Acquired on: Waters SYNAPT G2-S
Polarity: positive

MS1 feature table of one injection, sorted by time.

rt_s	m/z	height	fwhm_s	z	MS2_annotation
87	185.092	2.3e3	20	-
90	218.081	3.3e3	16	-
90	173.079	3.0e3	16	-
94	276.144	3.2e4	15	1
94	182.067	1.9e4	15	1
94	239.100	9.3e3	15	1
94	166.050	6.8e3	15	-
94	140.082	5.6e3	15	-
94	181.050	5.5e3	16	-
94	149.023	2.9e3	15	-
94	112.076	2.2e3	20	-
94	148.039	2.1e3	15	-
98	218.138	1.7e4	13	-
98	203.081	1.4e4	16	-
98	257.113	9.9e3	15	1
98	260.149	9.9e3	13	-
98	343.063	9.6e3	12	-
98	145.049	4.9e3	16	-
98	158.060	2.9e3	28	-
98	157.076	2.8e3	20	-
98	322.038	2.8e3	16	-
98	159.065	2.4e3	16	-
98	155.082	2.0e3	20	-
102	183.051	1.8e5	13	-	C6H7N4O3+
102	152.032	2.6e4	16	-
102	120.081	2.3e4	25	-
102	124.051	1.6e4	16	-
102	154.050	1.6e4	17	-
102	242.046	1.4e4	16	-
102	139.050	5.5e3	13	-
102	140.070	2.4e3	37	-
102	169.060	2.1e3	21	-
107	167.056	3.0e5	17	-	C6H7N4O2+
107	262.165	6.1e4	17	-
107	166.072	5.7e4	13	-
107	223.105	2.9e4	17	-
107	150.091	1.3e4	17	-
107	180.102	9.3e3	17	-
107	171.088	5.0e3	12	-
107	178.123	4.3e3	34	-
107	226.118	4.2e3	20	-
107	125.023	4.0e3	17	-
107	222.074	3.7e3	21	-
107	169.097	3.4e3	20	-
107	156.064	2.4e3	12	-
107	124.075	2.4e3	37	-
110	367.149	1.1e5	17	-
110	231.084	6.2e4	12	-
110	165.066	2.0e4	25	-
110	110.035	1.2e4	13	-
110	247.108	1.1e4	15	-
110	150.055	7.1e3	17	-
110	172.097	4.2e3	41	-
110	256.118	3.8e3	29	-
110	270.095	2.3e3	17	-
115	290.159	4.3e5	12	-
115	180.088	6.4e4	20	1
115	242.100	4.8e4	15	-
115	346.221	2.2e4	15	1
115	217.104	2.0e4	12	-
115	279.133	1.4e4	24	-
115	227.102	1.4e4	20	-
115	184.097	1.2e4	15	-
115	213.075	9.6e3	15	-
115	221.092	8.1e3	25	-	C11H13N2O3+
115	170.080	6.6e3	12	-
115	116.070	6.6e3	20	-
115	183.076	5.9e3	15	-
115	256.079	5.1e3	25	-
115	164.107	4.5e3	24	-
115	209.092	4.5e3	20	-
115	198.075	3.8e3	20	-
115	125.071	3.4e3	28	-
115	176.070	3.2e3	29	-
115	171.064	3.0e3	24	-
115	200.071	3.0e3	12	-
115	135.043	2.9e3	33	-
115	224.091	2.9e3	29	-
115	293.113	2.6e3	20	-
115	222.112	2.6e3	24	-
115	162.022	2.5e3	33	-
115	253.068	2.1e3	32	-
119	197.067	3.0e5	12	-
119	207.110	2.4e5	17	-
119	126.091	7.9e4	20	-
119	121.028	7.8e4	20	-
119	148.112	3.5e4	12	-
119	129.055	2.0e4	12	-
119	151.038	1.6e4	20	-
119	206.044	1.3e4	12	-
119	218.042	1.2e4	20	-
119	237.123	1.2e4	20	-
119	213.123	9.3e3	17	-
119	425.104	7.6e3	24	-
119	255.084	7.3e3	12	-
119	122.024	6.6e3	17	-
119	219.112	5.7e3	17	-
119	359.038	4.5e3	20	-
119	192.102	4.3e3	20	-
119	381.078	3.8e3	29	-
119	155.070	2.6e3	29	-
119	194.117	2.6e3	29	-
119	208.096	2.5e3	32	-
119	240.122	2.3e3	25	-
119	274.092	2.2e3	15	-
122	181.072	6.0e5	29	-	C7H9N4O2+
122	188.070	8.7e4	16	-
122	360.200	2.4e4	12	-
122	196.096	2.4e4	16	-
122	314.159	2.2e4	24	-
122	132.044	2.0e4	12	-
122	130.050	1.5e4	16	-
122	303.095	1.4e4	29	-
122	277.115	1.3e4	24	-
122	118.065	1.2e4	16	-
122	205.096	1.2e4	16	-
122	144.081	1.1e4	25	-
122	197.092	1.1e4	20	-
122	286.139	1.0e4	16	-
122	255.133	9.0e3	16	-
122	195.113	8.3e3	29	-
122	344.206	7.8e3	16	-
122	283.127	7.7e3	20	-
122	137.060	7.4e3	16	-
122	245.099	7.2e3	29	-
122	307.127	7.1e3	34	-
122	209.128	6.8e3	16	-
122	223.096	5.9e3	16	-
122	241.104	5.7e3	24	-
122	134.060	5.7e3	16	-
122	215.089	5.6e3	16	-
122	229.118	5.4e3	20	-
122	214.107	5.1e3	29	-
122	326.132	5.1e3	12	-
122	269.111	4.9e3	20	-
122	267.133	4.8e3	25	-
122	153.055	4.5e3	32	-
122	264.087	4.4e3	16	-
122	224.127	4.4e3	16	-
122	227.090	4.1e3	12	-
122	211.107	3.8e3	45	-
122	238.106	3.5e3	25	-
122	139.039	3.5e3	32	-
122	225.124	3.4e3	20	-
122	111.044	3.2e3	12	-
122	152.070	3.2e3	49	-
122	167.070	2.9e3	44	-
122	132.081	2.6e3	34	-
122	218.081	2.4e3	25	-
122	286.071	2.3e3	29	-
122	250.108	2.0e3	36	-
127	211.058	2.6e5	17	-
127	162.055	6.9e4	13	-	C9H8NO2+
127	281.112	3.2e4	16	1
127	147.044	3.0e4	17	-
127	235.107	1.5e4	17	-
127	289.125	7.5e3	20	-
127	183.113	5.9e3	12	-
127	190.086	5.6e3	17	-
127	249.073	5.6e3	13	-
127	261.123	5.5e3	29	-
127	427.156	4.8e3	17	-
127	253.116	4.3e3	20	-
127	251.138	4.3e3	16	-
127	143.071	4.3e3	20	-
127	178.086	3.9e3	24	-
127	210.112	3.9e3	29	-
127	194.080	3.8e3	24	-
127	401.140	3.6e3	49	-
127	258.077	3.2e3	17	-
127	164.070	2.9e3	32	-
127	163.039	2.7e3	17	-
127	236.091	2.5e3	32	-
127	304.120	2.4e3	17	-
127	125.060	2.2e3	29	-
127	340.101	2.2e3	42	-
131	288.180	4.3e4	22	-
131	316.175	3.3e4	13	-
131	185.080	1.6e4	36	-
131	166.086	1.5e4	13	-
131	180.064	1.4e4	17	-
131	327.141	5.7e3	12	-
131	403.156	5.2e3	24	-
131	193.049	4.9e3	34	-
131	134.096	4.6e3	37	-
131	182.080	4.4e3	41	-
131	151.075	4.1e3	44	-
131	154.086	4.0e3	37	-
131	325.125	3.9e3	29	-
131	252.085	3.9e3	20	-
131	427.192	3.9e3	32	-
131	278.102	3.0e3	20	-
131	425.141	2.6e3	25	-
131	165.054	2.6e3	29	-
131	283.074	2.5e3	29	-
131	167.081	2.2e3	54	-
135	146.060	9.4e4	17	-
135	197.128	3.1e4	12	-
135	192.065	2.7e4	17	-
135	177.055	2.2e4	20	1
135	347.127	1.3e4	20	-
135	254.100	8.3e3	29	-
135	443.187	4.9e3	17	-
135	153.090	4.7e3	20	-
135	160.075	4.6e3	17	-
135	217.048	4.0e3	25	-
135	179.070	3.9e3	17	-
135	119.049	3.8e3	34	-
135	304.210	2.1e3	29	-
139	407.093	6.2e4	17	-
139	231.062	5.3e4	16	-
139	149.060	3.3e4	13	-
139	395.093	1.5e4	24	-
139	131.049	1.4e4	32	-
139	209.080	1.2e4	20	-
139	263.102	1.2e4	24	-
139	191.070	1.1e4	24	-
139	266.139	8.0e3	37	-
139	163.075	6.7e3	17	-
139	103.054	6.5e3	20	-
139	225.072	6.1e3	20	-
139	181.086	6.1e3	20	-
139	219.063	5.5e3	24	-
139	135.081	3.6e3	29	-
139	379.098	3.6e3	16	-
139	299.105	3.3e3	42	-
139	253.105	3.2e3	17	-
139	117.070	2.7e3	25	-
139	439.157	2.1e3	20	-
139	121.065	2.1e3	41	-
144	287.100	2.2e6	12	-	C13H16N2O4 [M+Na]+
144	130.050	9.4e5	12	-
144	265.118	5.5e5	12	-
144	248.091	1.6e5	16	-
144	136.076	1.3e5	20	-
144	129.066	1.2e5	16	-
144	147.077	6.4e4	16	-
144	300.180	2.6e4	20	-
144	220.096	2.2e4	24	-
144	145.028	5.1e3	32	-
144	202.086	4.2e3	32	-
144	322.130	2.7e3	32	-
147	118.065	2.5e5	12	-
147	202.047	1.5e5	25	-
147	283.114	4.4e4	17	-
147	319.126	4.4e4	17	-
147	123.044	1.8e4	17	-
147	224.029	1.4e4	12	-
147	425.176	1.4e4	17	1
147	258.169	1.1e4	15	-
147	243.134	6.7e3	17	-
147	218.012	6.2e3	12	-
147	246.073	3.4e3	32	-
147	371.130	2.4e3	40	-
147	385.110	2.3e3	29	-
147	371.167	2.3e3	40	-
151	229.104	1.9e4	25	-
151	285.130	1.2e4	24	-
151	391.098	8.0e3	24	-
151	342.190	6.9e3	24	-
151	267.120	5.6e3	37	-
151	309.141	4.2e3	12	-
151	283.151	4.0e3	29	-
151	326.195	3.7e3	15	-
151	183.101	3.3e3	41	-
151	309.130	3.2e3	25	-
151	179.107	2.9e3	25	-
151	139.076	2.8e3	32	-
151	274.069	2.6e3	29	-
151	191.002	2.2e3	32	-
151	332.075	2.1e3	29	-
156	165.091	2.1e4	12	-
156	316.211	1.5e4	17	-
156	269.135	1.4e4	17	-
156	107.049	1.0e4	25	-
156	350.085	5.4e3	70	-
156	259.132	5.1e3	28	-
156	265.104	3.1e3	32	-
156	243.119	2.6e3	20	-
159	302.195	2.7e4	17	1
159	225.110	2.2e4	20	1
159	146.060	1.7e4	17	-
159	239.089	1.7e4	17	-
159	195.064	5.3e3	20	-
159	381.116	4.4e3	17	-
159	263.089	4.3e3	20	-
159	249.109	2.5e3	20	-
164	211.144	2.2e4	29	-
164	130.050	1.6e4	17	-
164	493.165	1.5e4	24	-
164	369.150	1.1e4	17	-
164	277.143	1.0e4	17	-
164	129.066	6.8e3	17	-
164	328.211	6.6e3	32	-
164	135.044	5.5e3	17	-
164	208.095	3.3e3	12	-
164	273.130	2.7e3	17	-
164	331.134	2.2e3	21	-
168	241.104	1.3e4	25	-
168	387.125	3.9e3	17	-
168	397.109	3.1e3	45	-
168	207.064	2.4e3	37	-
172	374.083	3.7e4	15	-
172	130.065	3.1e4	15	1
172	182.129	2.4e4	20	-	C9H16N3O+
172	176.070	1.4e4	24	-
172	199.021	8.2e3	15	-
172	383.129	7.9e3	15	1
172	133.065	2.9e3	15	-
172	105.070	2.7e3	15	-
176	206.079	3.9e4	25	-
176	109.065	1.4e4	17	-
176	209.080	6.7e3	20	-
176	151.075	5.8e3	17	-
176	230.079	5.6e3	42	-
176	193.085	5.3e3	17	-
176	239.125	3.5e3	25	-
176	197.079	2.3e3	28	-
179	329.213	2.1e3	42	-
179	201.123	2.0e3	41	-
184	344.206	6.2e4	17	1
184	279.131	5.1e4	25	-
184	272.185	2.1e4	17	-
184	427.192	1.0e4	25	-
184	137.060	7.7e3	28	-
184	130.050	7.0e3	17	-
184	240.123	6.2e3	28	-
184	397.109	6.0e3	17	-
184	165.091	5.4e3	17	-
184	221.078	4.8e3	17	-
184	235.133	4.4e3	17	-
184	129.067	3.5e3	20	-
184	133.101	3.0e3	17	-
184	307.115	2.6e3	20	-
184	189.091	2.1e3	33	-
188	239.089	3.6e4	17	-
188	399.125	1.2e4	17	1
188	191.070	8.5e3	32	1
188	359.130	7.9e3	13	-
188	223.094	6.0e3	21	-
188	225.110	5.2e3	21	-
188	311.146	5.1e3	36	-
188	227.125	3.5e3	21	-
188	261.071	2.4e3	24	-
188	425.140	2.0e3	21	-
193	302.141	7.4e3	17	-
193	207.100	3.5e3	48	-
193	229.120	2.4e3	40	-
196	267.120	1.1e4	25	-
196	345.151	5.9e3	28	-
196	241.104	5.4e3	13	-
196	191.106	4.8e3	16	-
201	291.130	1.0e4	15	1
201	177.091	5.1e3	20	-
201	107.049	3.6e3	15	-
201	119.049	2.6e3	20	-
204	387.160	1.0e4	12	-
204	330.226	5.3e3	48	1
204	425.176	4.3e3	16	-
204	273.167	2.9e3	20	-
204	260.089	2.7e3	33	-
204	253.104	2.5e3	16	-
208	287.146	2.0e4	23	1
208	284.185	1.5e4	15	1
208	843.623	5.3e3	15	-
208	327.104	3.9e3	16	-
208	843.370	3.6e3	12	2
212	477.171	1.1e5	12	-
212	165.091	1.1e5	16	-
212	137.096	1.1e4	20	-
212	261.148	1.0e4	20	-
212	385.145	6.0e3	28	1
212	279.157	4.2e3	20	-
212	197.129	3.9e3	23	-
212	109.101	2.6e3	16	-
212	239.125	2.6e3	28	-
216	221.078	5.0e4	16	-
216	346.221	3.4e4	16	1
216	181.086	3.4e4	25	-
216	135.080	2.0e4	20	-
216	153.091	1.8e4	16	-
216	163.075	7.1e3	16	-
216	135.044	3.6e3	28	-
216	117.070	3.0e3	16	-
216	309.130	2.7e3	32	-
216	277.142	2.1e3	16	-
216	175.148	2.0e3	16	-
221	225.110	1.3e4	16	-
221	411.197	1.3e4	13	-
221	462.231	6.0e3	21	1
224	170.060	2.5e5	12	-
224	332.242	1.2e4	16	-
224	284.185	1.1e4	16	-
224	115.054	8.6e3	16	-
224	130.050	2.6e3	16	-
229	342.226	1.7e4	20	-
229	272.185	1.7e4	20	-
229	407.166	6.4e3	33	-
229	209.116	4.5e3	15	-
229	213.112	3.2e3	25	-
